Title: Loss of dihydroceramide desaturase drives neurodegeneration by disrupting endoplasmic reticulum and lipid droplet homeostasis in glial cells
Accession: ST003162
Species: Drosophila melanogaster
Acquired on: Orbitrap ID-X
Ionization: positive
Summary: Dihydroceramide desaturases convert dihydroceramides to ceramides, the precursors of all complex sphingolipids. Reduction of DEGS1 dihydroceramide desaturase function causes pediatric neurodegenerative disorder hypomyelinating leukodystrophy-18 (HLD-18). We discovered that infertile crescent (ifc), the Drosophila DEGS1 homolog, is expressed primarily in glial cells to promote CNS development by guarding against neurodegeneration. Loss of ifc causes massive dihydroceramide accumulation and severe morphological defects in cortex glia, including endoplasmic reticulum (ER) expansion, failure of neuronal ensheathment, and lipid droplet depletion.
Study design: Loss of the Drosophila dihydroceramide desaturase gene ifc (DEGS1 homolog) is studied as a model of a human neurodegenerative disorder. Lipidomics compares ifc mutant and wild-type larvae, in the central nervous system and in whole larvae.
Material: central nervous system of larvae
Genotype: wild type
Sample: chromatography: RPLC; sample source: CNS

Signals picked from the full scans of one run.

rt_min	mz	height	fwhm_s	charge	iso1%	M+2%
11.71	568.427	5.5e4	7	-	-	-
11.73	271.917	7.3e4	6	-	-	-
11.73	287.889	5.8e4	3	-	-	-
11.82	360.991	6.6e4	2	-	-	-
11.83	584.452	5.1e4	7	-	-	-
11.84	723.588	9.7e4	9	1	43	11
11.84	606.469	6.8e4	6	1	18	-
11.86	605.465	1.7e5	6	-	-	-
11.86	640.536	4.7e4	7	1	42	-
11.90	978.666	1.7e5	4	1	56	19
11.90	616.827	1.3e5	176	-	-	-
11.90	632.792	7.0e4	172	-	-	-
11.90	950.635	7.4e4	5	1	78	31
11.90	530.348	6.5e4	9	-	-	-
11.92	665.348	1.2e5	5	1	35	-
11.92	679.364	1.1e5	5	1	37	18
11.92	643.293	9.4e4	5	1	46	-
11.92	832.505	9.2e4	6	-	-	-
11.92	1328.717	4.4e4	3	1	59	27
11.92	571.472	1.3e5	6	1	44	-
11.92	853.484	1.2e5	6	-	-	-
11.94	287.889	9.4e4	5	-	-	-
11.95	831.502	1.4e5	6	-	-	-
11.95	876.560	8.9e4	6	1	59	-
11.95	854.487	5.6e4	6	-	-	-
11.95	581.811	4.8e4	6	-	-	-
11.96	371.842	5.2e4	5	-	-	-
11.96	271.917	1.9e5	4	-	-	-
11.96	406.855	8.3e4	3	-	-	-
11.96	289.928	4.9e4	4	-	-	-
11.96	312.944	4.8e4	4	-	-	-
11.97	456.828	6.4e4	196	-	-	-
12.02	654.774	5.5e4	168	-	-	-
12.06	220.935	3.3e5	221	-	-	-
12.08	271.917	2.6e5	2	-	-	-
12.08	287.889	1.2e5	2	-	-	-
12.08	406.855	9.9e4	2	-	-	-
12.08	581.811	6.3e4	2	-	-	-
12.08	312.944	5.9e4	2	-	-	-
12.08	289.928	5.6e4	2	-	-	-
12.10	778.463	5.2e4	7	-	-	-
12.13	271.917	2.5e5	2	-	-	-
12.13	406.855	9.6e4	2	-	-	-
12.13	287.889	9.1e4	2	-	-	-
12.13	293.899	6.3e4	2	-	-	-
12.13	312.944	5.0e4	3	-	-	-
12.14	676.491	1.4e5	7	1	42	9
12.14	434.855	4.6e4	200	-	-	-
12.16	287.889	1.6e5	2	-	-	-
12.17	277.927	5.2e4	212	-	-	-
12.23	287.889	6.1e4	4	-	-	-
12.32	271.917	1.9e5	4	-	-	-
12.32	406.855	9.2e4	4	-	-	-
12.32	371.842	6.8e4	6	-	-	-
12.32	312.944	4.3e4	4	-	-	-
12.35	879.499	8.4e4	6	1	53	-
12.35	857.517	7.4e4	5	1	44	14
12.35	597.488	7.3e4	5	1	43	-
12.35	902.575	5.7e4	6	-	-	-
12.45	271.917	1.9e5	2	-	-	-
12.45	287.889	7.6e4	1	-	-	-
12.45	312.944	4.4e4	2	-	-	-
12.50	760.512	5.0e4	6	1	46	-
12.52	804.479	1.3e5	7	1	53	13
12.53	980.442	4.5e4	7	1	50	16
12.54	826.460	4.8e4	6	-	-	-
12.56	676.491	7.6e4	7	1	50	-
12.61	702.507	1.7e5	7	1	44	-
12.66	824.528	1.8e5	12	1	52	12
12.66	730.245	1.6e5	5	1	56	35
12.66	729.224	8.3e4	5	1	57	42
12.66	547.472	6.4e4	8	1	41	-
12.66	807.502	5.7e4	12	1	41	-
12.66	829.484	4.9e4	12	1	49	16
12.69	282.906	5.6e4	210	-	-	-
12.71	778.538	1.9e5	7	1	45	15
12.83	733.484	9.0e4	8	-	-	-
12.84	406.855	4.9e4	6	-	-	-
12.86	732.481	2.3e5	8	-	-	-
12.87	702.507	1.7e5	7	1	44	-
12.87	271.917	9.2e4	6	-	-	-
12.90	714.551	5.2e4	5	1	38	-
12.90	660.791	5.1e4	162	-	-	-
12.94	462.845	1.1e5	196	-	-	-
12.94	440.863	2.2e5	205	-	-	-
12.94	242.917	2.2e5	195	-	-	-
12.94	264.899	6.5e4	132	-	-	-
12.94	304.888	5.6e4	214	-	-	-
12.94	224.907	4.5e4	196	-	-	-
13.03	955.569	7.1e4	5	1	68	-
13.04	879.579	1.0e5	6	-	-	-
13.05	573.488	2.8e5	6	1	37	10
13.05	548.434	1.5e5	5	1	31	5
13.05	877.481	9.5e4	6	-	-	-
13.05	1004.718	5.1e4	5	1	69	-
13.06	855.499	2.7e5	6	1	48	15
13.06	503.377	2.6e5	5	1	27	-
13.06	833.517	2.5e5	6	1	53	17
13.06	653.463	2.0e5	6	1	40	-
13.06	878.575	2.0e5	5	-	-	-
